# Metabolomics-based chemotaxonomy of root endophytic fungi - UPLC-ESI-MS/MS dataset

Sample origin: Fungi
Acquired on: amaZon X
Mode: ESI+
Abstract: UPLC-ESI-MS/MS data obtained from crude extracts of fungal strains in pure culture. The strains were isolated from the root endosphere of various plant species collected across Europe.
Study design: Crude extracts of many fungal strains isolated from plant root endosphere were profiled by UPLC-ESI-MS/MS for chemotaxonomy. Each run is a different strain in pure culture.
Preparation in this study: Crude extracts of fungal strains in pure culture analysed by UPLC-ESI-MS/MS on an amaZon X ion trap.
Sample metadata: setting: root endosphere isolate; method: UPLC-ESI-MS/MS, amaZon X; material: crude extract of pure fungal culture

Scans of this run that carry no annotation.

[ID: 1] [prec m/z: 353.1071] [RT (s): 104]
109.059 | 116
123.959 | 101
165.050 | 800
182.084 | 87
214.995 | 999
217.073 | 121
218.964 | 189
234.941 | 102
253.147 | 127
273.956 | 92
285.062 | 931
293.009 | 106
307.035 | 95
308.042 | 120
319.001 | 109
320.052 | 111
320.944 | 330
334.109 | 268
335.092 | 307
336.119 | 160
336.960 | 106
350.991 | 92

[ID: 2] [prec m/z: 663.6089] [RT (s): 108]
412.087 | 37
495.226 | 191
496.148 | 55
549.201 | 70
551.248 | 576
552.258 | 288
553.242 | 64
600.096 | 78
600.997 | 41
605.211 | 37
607.284 | 999
607.726 | 63
608.271 | 534
609.240 | 43
615.912 | 35
617.102 | 42
619.146 | 25
627.239 | 35
638.755 | 32
639.272 | 29
644.523 | 32
646.639 | 29

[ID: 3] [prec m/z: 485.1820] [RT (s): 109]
353.998 | 341
357.033 | 745
357.950 | 255
374.179 | 342
421.060 | 357
424.072 | 328
436.137 | 300
438.100 | 442
439.116 | 343
440.192 | 253
441.074 | 235
447.985 | 211
450.032 | 269
454.050 | 999
455.069 | 210
456.111 | 746
457.026 | 370
459.062 | 374
465.962 | 216
467.103 | 703
467.926 | 272
469.097 | 374

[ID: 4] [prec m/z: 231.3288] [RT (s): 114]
119.119 | 111
136.959 | 58
145.083 | 157
156.084 | 56
156.970 | 73
159.081 | 83
161.048 | 152
163.053 | 170
175.048 | 888
176.161 | 165
184.084 | 108
185.239 | 163
187.142 | 60
188.125 | 195
189.076 | 130
197.990 | 108
201.053 | 123
203.125 | 577
204.017 | 48
213.070 | 999
214.146 | 67
217.897 | 48

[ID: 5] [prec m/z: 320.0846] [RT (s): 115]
165.058 | 412
181.043 | 419
190.045 | 92
206.069 | 93
211.043 | 190
221.034 | 105
233.041 | 80
237.865 | 73
255.970 | 120
261.955 | 97
274.950 | 134
277.010 | 226
283.193 | 130
284.040 | 151
290.051 | 675
295.990 | 114
297.765 | 94
300.186 | 207
301.068 | 999
302.047 | 573
302.374 | 97
303.170 | 81

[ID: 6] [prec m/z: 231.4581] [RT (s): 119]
133.114 | 43
145.016 | 49
157.024 | 396
158.058 | 42
161.024 | 82
163.052 | 38
170.835 | 33
172.147 | 45
175.079 | 749
182.084 | 54
185.133 | 263
187.897 | 78
189.049 | 195
194.803 | 79
198.203 | 64
198.928 | 54
201.178 | 56
203.095 | 411
206.990 | 46
212.132 | 45
213.129 | 999
214.135 | 53

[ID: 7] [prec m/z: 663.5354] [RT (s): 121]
466.116 | 21
495.282 | 113
496.288 | 73
551.256 | 625
552.306 | 227
553.092 | 19
569.866 | 30
573.054 | 22
587.903 | 24
592.870 | 20
599.167 | 35
600.010 | 23
601.126 | 27
607.306 | 999
608.277 | 295
609.274 | 43
618.830 | 20
643.776 | 32
644.084 | 24
645.909 | 23
647.214 | 43
654.407 | 19

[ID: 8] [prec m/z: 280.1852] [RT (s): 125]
120.103 | 21
123.126 | 31
139.111 | 19
148.036 | 22
149.032 | 18
150.013 | 27
151.088 | 21
153.026 | 115
165.084 | 25
180.021 | 999
181.039 | 85
182.070 | 121
184.049 | 21
207.128 | 37
230.051 | 91
245.169 | 21
248.083 | 51
249.065 | 76
252.097 | 33
260.998 | 43
262.162 | 31
263.041 | 42

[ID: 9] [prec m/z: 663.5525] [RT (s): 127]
495.182 | 93
496.264 | 42
551.272 | 471
552.232 | 195
553.236 | 37
599.120 | 40
600.083 | 25
601.017 | 38
602.082 | 39
605.207 | 23
606.134 | 24
607.284 | 999
607.895 | 27
608.308 | 380
609.404 | 48
615.749 | 23
616.941 | 32
617.799 | 35
629.990 | 25
643.859 | 33
645.832 | 22
647.356 | 32

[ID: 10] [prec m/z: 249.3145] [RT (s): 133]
109.127 | 69
111.010 | 29
121.162 | 27
133.087 | 65
139.079 | 26
147.051 | 56
149.101 | 26
157.080 | 60
159.079 | 75
165.097 | 135
175.042 | 43
185.186 | 49
187.085 | 34
189.105 | 111
192.992 | 25
203.149 | 168
203.996 | 41
213.064 | 51
221.174 | 61
226.803 | 25
231.120 | 999
232.048 | 153

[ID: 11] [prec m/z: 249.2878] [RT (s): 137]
105.072 | 25
109.109 | 63
110.097 | 45
121.009 | 29
129.053 | 26
139.019 | 48
145.053 | 27
147.161 | 49
165.130 | 239
171.143 | 38
175.168 | 78
176.121 | 27
185.088 | 52
189.086 | 62
193.199 | 58
203.054 | 122
213.114 | 80
220.001 | 33
221.045 | 78
231.081 | 999
232.150 | 306
233.053 | 25

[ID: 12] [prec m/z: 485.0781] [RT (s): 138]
312.978 | 157
327.917 | 155
354.042 | 937
357.026 | 356
357.911 | 553
359.035 | 288
405.053 | 211
409.928 | 194
420.090 | 165
421.135 | 254
423.143 | 224
437.028 | 235
438.111 | 233
439.116 | 216
454.110 | 999
456.149 | 664
457.013 | 417
460.191 | 189
466.025 | 166
467.161 | 480
467.994 | 321
469.048 | 226

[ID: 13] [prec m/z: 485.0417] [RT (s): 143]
321.071 | 245
326.008 | 385
340.150 | 216
354.076 | 204
356.964 | 437
357.990 | 395
359.961 | 181
382.104 | 210
420.097 | 206
421.008 | 267
436.090 | 170
438.057 | 708
439.087 | 335
440.102 | 176
446.423 | 304
454.071 | 999
455.105 | 205
456.094 | 780
458.123 | 230
465.509 | 225
466.921 | 229
468.082 | 434

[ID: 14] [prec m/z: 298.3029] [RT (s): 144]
153.097 | 35
179.084 | 15
180.051 | 450
181.027 | 31
182.080 | 17
187.000 | 16
251.997 | 12
253.991 | 13
278.959 | 12
279.183 | 64
280.059 | 999
281.045 | 141
285.334 | 12

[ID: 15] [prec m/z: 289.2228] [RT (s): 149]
105.112 | 76
130.083 | 73
175.991 | 49
198.145 | 49
199.959 | 68
202.112 | 54
207.140 | 66
209.096 | 57
211.029 | 634
212.096 | 75
228.212 | 50
228.991 | 119
229.949 | 50
231.071 | 43
232.079 | 196
241.023 | 187
243.088 | 43
258.116 | 74
261.123 | 109
262.148 | 70
271.076 | 999
272.046 | 113

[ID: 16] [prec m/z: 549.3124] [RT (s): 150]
422.071 | 399
448.303 | 169
463.023 | 169
484.994 | 390
485.172 | 246
485.988 | 294
487.090 | 555
488.144 | 442
489.024 | 184
489.944 | 165
491.079 | 229
491.966 | 321
503.080 | 247
506.084 | 185
515.074 | 405
517.159 | 247
523.550 | 275
526.879 | 200
530.051 | 475
530.994 | 303
532.113 | 999
533.097 | 421

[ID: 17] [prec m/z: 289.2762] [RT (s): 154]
127.116 | 42
134.084 | 92
146.053 | 48
169.991 | 44
178.053 | 61
198.053 | 27
210.084 | 44
211.057 | 582
212.079 | 46
225.089 | 45
228.036 | 68
230.064 | 46
231.976 | 42
234.959 | 40
240.803 | 28
241.060 | 102
241.235 | 39
253.017 | 51
259.804 | 43
271.067 | 999
272.129 | 93
281.039 | 35

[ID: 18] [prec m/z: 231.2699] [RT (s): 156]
145.096 | 50
157.131 | 95
161.097 | 97
170.074 | 75
171.017 | 74
172.988 | 125
175.048 | 989
176.039 | 113
177.085 | 52
184.119 | 59
185.102 | 77
188.121 | 47
190.171 | 68
195.069 | 52
200.022 | 49
202.098 | 96
203.074 | 177
204.116 | 41
212.052 | 143
213.074 | 999
214.141 | 93
215.040 | 51

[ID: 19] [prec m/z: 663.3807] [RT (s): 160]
410.172 | 29
471.834 | 29
495.148 | 100
496.352 | 50
497.264 | 24
545.897 | 26
551.273 | 481
552.187 | 201
552.323 | 37
552.676 | 35
591.335 | 22
602.127 | 61
607.287 | 999
608.266 | 343
609.314 | 24
615.886 | 32
616.095 | 33
617.906 | 26
644.011 | 54
644.828 | 28
646.144 | 48
654.210 | 23

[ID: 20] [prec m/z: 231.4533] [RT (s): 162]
133.114 | 81
145.051 | 147
157.067 | 127
158.959 | 41
161.087 | 51
162.084 | 42
170.031 | 184
171.076 | 168
175.084 | 999
176.013 | 58
180.022 | 45
185.088 | 201
189.064 | 83
190.053 | 59
198.057 | 94
200.991 | 72
203.126 | 265
212.111 | 84
213.098 | 899
213.963 | 165
214.928 | 72
218.927 | 39

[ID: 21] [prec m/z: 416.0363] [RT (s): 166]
172.081 | 101
227.094 | 65
228.138 | 357
229.061 | 70
245.111 | 999
246.074 | 128
248.024 | 31
257.110 | 42
272.157 | 39
303.246 | 31
321.053 | 30
322.011 | 32
338.070 | 39
351.195 | 34
354.848 | 33
386.112 | 52
388.028 | 30
396.057 | 56
397.092 | 124
398.089 | 91
399.145 | 51
405.961 | 44

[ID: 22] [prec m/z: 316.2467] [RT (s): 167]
117.138 | 78
123.158 | 999
128.078 | 313
154.962 | 102
184.127 | 287
193.990 | 112
234.084 | 92
239.022 | 136
240.117 | 153
258.242 | 106
269.938 | 137
280.054 | 81
292.116 | 84
294.960 | 87
296.354 | 718
297.279 | 449
297.996 | 92
298.177 | 101
299.024 | 661
299.210 | 160
300.033 | 101
305.857 | 194

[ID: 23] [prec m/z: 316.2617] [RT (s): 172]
123.128 | 999
156.126 | 163
183.929 | 291
184.965 | 225
202.069 | 115
227.053 | 174
245.303 | 374
254.003 | 117
259.962 | 154
268.923 | 159
272.074 | 377
282.991 | 226
288.997 | 156
289.973 | 163
291.995 | 191
296.267 | 740
297.011 | 384
297.308 | 190
299.067 | 417
300.336 | 109
301.823 | 142
313.702 | 165

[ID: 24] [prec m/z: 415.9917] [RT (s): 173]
154.104 | 269
172.097 | 434
213.986 | 293
218.986 | 343
245.091 | 999
246.134 | 236
259.116 | 282
270.093 | 280
338.072 | 350
352.080 | 244
352.964 | 290
368.017 | 229
371.116 | 285
379.081 | 397
381.118 | 270
384.039 | 388
387.946 | 215
395.363 | 381
396.135 | 476
397.033 | 770
397.861 | 384
399.079 | 521

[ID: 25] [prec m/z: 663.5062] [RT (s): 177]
477.366 | 31
489.878 | 32
495.206 | 115
496.227 | 74
549.242 | 70
551.245 | 582
552.244 | 297
599.953 | 39
601.084 | 35
606.273 | 34
607.290 | 999
608.232 | 362
610.459 | 37
611.116 | 30
615.940 | 36
617.087 | 41
617.857 | 44
618.205 | 33
625.058 | 48
626.297 | 56
643.931 | 34
645.938 | 54

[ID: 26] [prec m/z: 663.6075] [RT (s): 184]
334.123 | 33
495.204 | 149
496.232 | 38
551.262 | 623
551.890 | 45
552.280 | 159
553.276 | 41
556.102 | 35
600.072 | 39
601.011 | 48
602.132 | 32
607.285 | 999
608.212 | 315
609.217 | 61
610.428 | 29
633.162 | 42
638.206 | 31
640.325 | 42
644.154 | 33
645.054 | 30
646.070 | 45
647.286 | 31

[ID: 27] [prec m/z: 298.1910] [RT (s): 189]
110.046 | 12
120.109 | 26
153.126 | 20
154.067 | 15
180.048 | 428
181.072 | 41
182.072 | 10
225.039 | 12
231.136 | 15
236.969 | 11
251.975 | 22
253.132 | 16
262.053 | 11
265.084 | 15
266.959 | 23
278.085 | 11
280.077 | 999
280.722 | 34
281.110 | 142
288.178 | 13
289.305 | 10

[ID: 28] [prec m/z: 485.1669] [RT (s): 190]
258.918 | 275
306.056 | 227
323.062 | 186
327.956 | 244
333.034 | 190
354.014 | 664
356.928 | 591
357.975 | 380
383.095 | 214
420.948 | 275
427.019 | 490
438.056 | 546
439.116 | 476
440.114 | 461
454.032 | 999
456.095 | 958
457.065 | 579
458.038 | 285
466.056 | 550
467.123 | 577
467.928 | 447
468.118 | 331

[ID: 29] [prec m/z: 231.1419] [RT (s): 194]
121.162 | 87
128.087 | 103
133.116 | 69
147.178 | 87
154.047 | 92
157.075 | 144
161.021 | 68
170.129 | 94
175.052 | 999
176.037 | 105
183.084 | 123
185.100 | 89
189.969 | 104
201.143 | 117
201.949 | 165
203.098 | 300
210.184 | 108
210.975 | 90
211.987 | 152
213.108 | 921
214.102 | 258
215.085 | 73

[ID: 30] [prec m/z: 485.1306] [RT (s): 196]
354.012 | 999
357.012 | 411
357.972 | 641
382.961 | 441
404.005 | 255
420.079 | 510
421.078 | 360
424.981 | 266
436.144 | 350
438.168 | 524
439.094 | 590
454.113 | 475
455.135 | 223
456.062 | 953
456.952 | 599
457.110 | 320
458.065 | 328
465.822 | 290
466.116 | 403
467.143 | 679
468.101 | 654
469.013 | 313

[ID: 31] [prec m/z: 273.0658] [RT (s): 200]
130.115 | 145
144.000 | 196
171.084 | 279
195.084 | 280
200.091 | 140
209.027 | 151
211.106 | 331
212.209 | 173
212.919 | 247
215.054 | 147
225.077 | 659
225.978 | 139
229.277 | 140
235.146 | 141
236.996 | 397
251.021 | 140
253.154 | 704
253.993 | 353
255.036 | 772
255.232 | 144
256.114 | 999
258.054 | 420

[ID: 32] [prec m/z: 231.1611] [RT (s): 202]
121.085 | 62
135.176 | 80
147.116 | 79
157.067 | 237
158.032 | 168
161.003 | 125
170.101 | 197
170.993 | 88
172.146 | 113
173.147 | 74
175.082 | 999
176.139 | 140
181.034 | 318
188.943 | 106
194.084 | 68
201.056 | 100
202.065 | 95
203.077 | 132
211.090 | 125
213.098 | 962
214.147 | 194
217.022 | 70

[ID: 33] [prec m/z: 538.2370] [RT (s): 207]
289.065 | 325
347.842 | 201
424.968 | 235
430.929 | 205
443.961 | 209
479.962 | 226
491.144 | 406
492.042 | 486
492.993 | 516
494.278 | 236
495.983 | 212
499.139 | 215
500.811 | 304
503.027 | 275
508.982 | 389
516.397 | 267
519.191 | 608
520.071 | 999
520.992 | 708
521.845 | 247
522.141 | 239
529.397 | 259

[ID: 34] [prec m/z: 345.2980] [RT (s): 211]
169.087 | 111
170.086 | 21
177.085 | 11
202.096 | 12
299.078 | 11
300.928 | 10
313.062 | 999
314.088 | 143
315.034 | 13
326.127 | 33
327.120 | 130
328.016 | 53
329.227 | 13
339.772 | 10

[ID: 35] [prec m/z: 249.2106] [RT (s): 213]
129.153 | 101
131.071 | 278
143.135 | 84
157.107 | 126
159.101 | 772
160.060 | 86
161.139 | 174
165.080 | 114
171.062 | 117
173.069 | 82
187.066 | 925
188.108 | 109
189.067 | 788
199.054 | 95
203.134 | 92
204.054 | 356
217.052 | 131
219.118 | 129
221.058 | 451
230.110 | 84
231.100 | 999
232.215 | 109

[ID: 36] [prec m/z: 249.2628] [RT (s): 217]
109.093 | 190
131.104 | 103
147.033 | 96
159.064 | 354
161.049 | 82
165.114 | 231
167.160 | 77
173.019 | 71
173.209 | 55
175.018 | 119
185.099 | 54
187.042 | 399
189.068 | 184
198.935 | 70
203.079 | 200
204.045 | 107
219.139 | 70
221.165 | 113
229.085 | 53
230.008 | 66
231.072 | 999
232.098 | 91

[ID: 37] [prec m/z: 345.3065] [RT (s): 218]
168.080 | 89
169.065 | 214
209.068 | 218
225.005 | 91
236.981 | 91
241.960 | 85
244.183 | 167
245.002 | 180
253.166 | 78
286.241 | 87
298.053 | 117
298.985 | 117
300.058 | 178
313.105 | 999
314.092 | 308
326.060 | 385
327.057 | 738
327.313 | 79
328.024 | 638
328.934 | 89
329.097 | 146
331.178 | 75

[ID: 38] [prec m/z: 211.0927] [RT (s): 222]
125.114 | 38
138.166 | 575
139.029 | 71
149.147 | 67
150.959 | 139
159.051 | 26
166.093 | 150
167.042 | 555
168.021 | 63
179.114 | 29
181.044 | 307
182.081 | 15
183.176 | 999
184.215 | 112
191.016 | 524
192.073 | 86
193.069 | 307
194.087 | 149

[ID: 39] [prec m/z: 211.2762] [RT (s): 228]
111.133 | 380
140.147 | 464
154.960 | 457
162.210 | 387
163.177 | 270
166.115 | 216
168.209 | 500
168.981 | 18
181.111 | 43
183.064 | 999
190.209 | 213
191.084 | 749
191.866 | 179
192.212 | 264
192.900 | 870

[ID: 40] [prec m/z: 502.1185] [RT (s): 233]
291.981 | 156
313.979 | 120
376.113 | 132
404.963 | 102
408.834 | 106
418.988 | 119
441.057 | 117
455.018 | 163
456.094 | 236
459.120 | 109
465.141 | 104
466.182 | 178
471.140 | 207
472.158 | 272
473.206 | 306
474.184 | 180
478.457 | 107
483.086 | 662
483.869 | 999
484.215 | 239
484.972 | 272
486.118 | 247

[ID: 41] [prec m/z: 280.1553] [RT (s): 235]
148.043 | 98
153.087 | 250
162.052 | 57
168.048 | 54
175.071 | 59
180.027 | 999
182.046 | 221
192.960 | 50
206.086 | 45
218.948 | 73
219.986 | 46
225.077 | 47
243.968 | 64
248.121 | 92
249.081 | 54
252.078 | 54
253.243 | 49
259.969 | 87
261.052 | 49
262.121 | 99
263.030 | 59
264.850 | 50

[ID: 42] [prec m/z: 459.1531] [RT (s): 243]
133.107 | 451
136.070 | 135
175.047 | 174
177.063 | 547
221.088 | 128
251.085 | 158
265.097 | 137
268.121 | 160
338.144 | 158
371.210 | 236
373.096 | 146
384.137 | 124
398.124 | 159
412.104 | 121
415.219 | 184
423.154 | 700
428.078 | 160
429.022 | 264
439.089 | 197
440.176 | 284
441.098 | 999
442.060 | 621

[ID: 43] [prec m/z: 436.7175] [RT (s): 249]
127.065 | 43
164.062 | 60
244.960 | 36
248.086 | 129
254.951 | 91
256.991 | 107
272.983 | 560
274.011 | 66
275.018 | 445
290.956 | 58
381.014 | 63
386.991 | 999
388.005 | 144
389.003 | 654
389.977 | 131
399.020 | 111
401.059 | 83
416.954 | 392
418.012 | 124
418.658 | 45
419.015 | 226
420.145 | 50

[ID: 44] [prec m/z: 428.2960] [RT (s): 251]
206.152 | 100
268.067 | 999
269.021 | 195
276.203 | 266
288.188 | 159
304.128 | 103
310.071 | 381
315.095 | 310
383.035 | 87
385.918 | 87
404.278 | 88
405.969 | 102
406.389 | 104
407.134 | 110
408.944 | 103
409.189 | 149
410.050 | 247
410.317 | 231
411.143 | 351
412.072 | 122
419.085 | 132
426.296 | 148

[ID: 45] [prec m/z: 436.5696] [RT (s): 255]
242.999 | 176
246.154 | 143
254.973 | 146
273.017 | 592
273.957 | 208
275.019 | 583
290.939 | 152
356.997 | 205
381.078 | 180
383.013 | 157
387.010 | 999
387.977 | 230
388.984 | 814
389.945 | 254
399.056 | 232
408.060 | 193
410.100 | 154
416.981 | 898
417.229 | 220
418.074 | 604
419.019 | 522
419.975 | 387

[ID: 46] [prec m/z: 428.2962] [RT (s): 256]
254.961 | 84
268.072 | 131
297.077 | 67
310.071 | 126
315.102 | 999
316.034 | 124
369.047 | 75
382.960 | 87
386.238 | 226
388.074 | 76
392.039 | 66
399.127 | 86
400.021 | 111
402.301 | 72
406.043 | 71
407.761 | 75
409.190 | 290
409.769 | 82
410.154 | 262
411.095 | 367
412.154 | 130
426.251 | 327

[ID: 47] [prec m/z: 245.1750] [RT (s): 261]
120.127 | 815
120.928 | 416
130.146 | 110
131.116 | 286
154.126 | 246
172.028 | 101
172.919 | 497
177.116 | 197
181.991 | 122
185.146 | 117
196.147 | 173
200.021 | 102
202.990 | 123
203.897 | 196
214.928 | 356
216.066 | 295
217.084 | 999
218.053 | 185
221.959 | 211
225.131 | 570
227.102 | 198
228.172 | 159

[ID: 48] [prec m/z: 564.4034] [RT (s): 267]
322.148 | 89
322.339 | 77
403.009 | 116
435.285 | 587
440.056 | 60
453.251 | 69
475.997 | 67
488.045 | 61
500.102 | 132
504.025 | 84
516.997 | 64
519.060 | 126
520.036 | 115
532.088 | 68
533.105 | 61
538.597 | 81
544.995 | 163
545.196 | 124
545.885 | 60
546.104 | 199
547.230 | 999
548.289 | 927

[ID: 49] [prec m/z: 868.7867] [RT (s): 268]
414.341 | 247
415.236 | 196
571.969 | 105
583.081 | 114
722.377 | 622
723.463 | 671
724.468 | 211
726.973 | 161
740.369 | 113
777.098 | 109
804.189 | 141
820.952 | 95
821.198 | 117
822.206 | 110
832.136 | 137
835.096 | 100
849.027 | 113
849.436 | 157
849.575 | 99
849.832 | 137
858.387 | 119
866.438 | 999

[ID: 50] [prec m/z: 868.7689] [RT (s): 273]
414.292 | 234
415.362 | 122
601.111 | 78
618.107 | 53
722.383 | 759
723.380 | 667
723.709 | 55
724.370 | 306
761.907 | 50
802.272 | 47
803.922 | 60
830.178 | 43
844.786 | 52
848.892 | 51
850.424 | 52
850.872 | 51
852.430 | 52
858.799 | 45
864.677 | 46
865.583 | 55
866.477 | 999
866.702 | 72

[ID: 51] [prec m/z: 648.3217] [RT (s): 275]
334.922 | 147
391.921 | 340
435.074 | 137
437.015 | 158
489.011 | 140
518.486 | 146
558.011 | 154
584.098 | 150
586.068 | 150
589.211 | 130
600.841 | 241
602.835 | 131
608.772 | 118
612.035 | 130
629.061 | 504
630.060 | 402
630.743 | 304
631.173 | 999
632.209 | 413
637.368 | 132
638.386 | 165
638.752 | 158

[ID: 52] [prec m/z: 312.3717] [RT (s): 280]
117.146 | 101
121.067 | 93
134.178 | 70
137.042 | 122
143.043 | 72
145.070 | 995
146.110 | 74
162.019 | 185
175.111 | 145
176.052 | 181
177.051 | 999
178.057 | 127
188.071 | 298
192.068 | 190
218.052 | 249
235.030 | 75
267.040 | 104
268.050 | 256
293.102 | 167
294.044 | 141
295.049 | 125
297.038 | 114

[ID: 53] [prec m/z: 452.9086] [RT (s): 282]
195.078 | 999
196.078 | 102
263.033 | 95
277.076 | 60
281.047 | 977
282.048 | 126
295.085 | 162
311.110 | 110
322.202 | 42
333.111 | 45
337.108 | 46
359.039 | 74
364.991 | 59
399.164 | 47
417.122 | 199
420.036 | 42
433.038 | 74
433.256 | 61
434.129 | 86
434.710 | 47
435.135 | 967
436.137 | 226

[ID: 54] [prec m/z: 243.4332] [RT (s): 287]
111.136 | 122
124.143 | 147
134.960 | 62
143.053 | 66
166.959 | 66
172.043 | 999
173.162 | 510
173.989 | 172
185.999 | 60
188.116 | 59
190.021 | 132
197.147 | 66
199.175 | 159
200.031 | 621
200.160 | 353
214.084 | 63
216.070 | 758
217.081 | 278
218.125 | 246
224.038 | 370
226.061 | 339
228.944 | 222

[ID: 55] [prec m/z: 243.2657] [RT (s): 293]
132.128 | 259
135.115 | 322
150.053 | 162
169.963 | 357
172.038 | 543
185.053 | 153
186.022 | 282
186.230 | 225
195.116 | 197
196.209 | 187
196.904 | 472
206.050 | 450
206.866 | 270
207.942 | 999
214.209 | 178
215.084 | 923
215.895 | 160
223.834 | 213
224.136 | 241
224.934 | 230
225.105 | 397
232.927 | 154

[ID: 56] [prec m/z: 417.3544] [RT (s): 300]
166.961 | 50
182.888 | 35
189.902 | 83
224.858 | 999
225.845 | 53
226.847 | 430
229.856 | 40
233.101 | 99
242.857 | 188
243.883 | 45
244.854 | 98
261.079 | 46
287.028 | 33
369.082 | 43
371.013 | 47
382.046 | 42
387.058 | 69
388.011 | 47
398.125 | 49
399.066 | 187
400.171 | 57
415.231 | 46

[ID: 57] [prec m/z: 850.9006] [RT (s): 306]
396.331 | 268
397.297 | 215
704.461 | 620
705.377 | 999
706.365 | 494
707.348 | 60

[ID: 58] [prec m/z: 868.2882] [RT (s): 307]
397.312 | 12
412.306 | 20
414.335 | 134
415.346 | 75
721.370 | 29
722.398 | 308
723.376 | 253
724.370 | 79
848.308 | 25
850.475 | 242
851.377 | 94
851.582 | 25
862.415 | 46
862.723 | 25
863.487 | 26
864.793 | 12
865.496 | 68
866.533 | 999

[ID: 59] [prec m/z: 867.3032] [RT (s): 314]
394.426 | 54
396.250 | 211
412.325 | 150
413.310 | 127
414.311 | 277
415.324 | 99
720.405 | 368
721.373 | 302
722.374 | 999
723.384 | 836
847.056 | 57
848.477 | 45
850.430 | 521
864.508 | 101
865.522 | 66

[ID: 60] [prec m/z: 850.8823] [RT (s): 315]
380.320 | 57
396.319 | 236
397.376 | 109
398.338 | 93
550.065 | 48
672.367 | 59
690.384 | 47
704.451 | 431
705.435 | 491
706.413 | 999
707.320 | 51
787.582 | 89
801.782 | 52
802.367 | 49
803.844 | 71
804.396 | 46
830.234 | 81
831.835 | 54
832.326 | 78
833.079 | 106
848.443 | 164
848.827 | 48

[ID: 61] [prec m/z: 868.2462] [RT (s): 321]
378.315 | 416
379.329 | 99
381.358 | 44
396.308 | 77
397.299 | 40
398.290 | 49
414.334 | 361
415.313 | 215
577.466 | 26
702.384 | 29
722.399 | 999
723.368 | 937
724.416 | 358
850.464 | 419
851.472 | 191
866.507 | 228

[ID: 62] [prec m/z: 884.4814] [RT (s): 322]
396.283 | 126
397.355 | 54
412.307 | 201
413.273 | 40
414.330 | 64
415.389 | 39
430.388 | 48
704.335 | 103
720.358 | 84
722.415 | 68
723.346 | 47
738.347 | 283
739.401 | 165
740.339 | 97
849.460 | 69
850.414 | 67
852.399 | 39
864.439 | 63
866.386 | 999
867.415 | 468
881.382 | 64
882.412 | 532

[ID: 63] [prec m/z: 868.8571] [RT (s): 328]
378.370 | 119
379.294 | 19
394.257 | 26
396.331 | 46
398.288 | 34
412.302 | 29
414.301 | 64
415.318 | 49
416.362 | 75
475.183 | 15
704.549 | 22
722.364 | 146
722.524 | 26
723.359 | 196
724.364 | 360
725.355 | 26
849.583 | 21
850.425 | 999
851.443 | 473
852.403 | 136
852.607 | 17
866.486 | 501
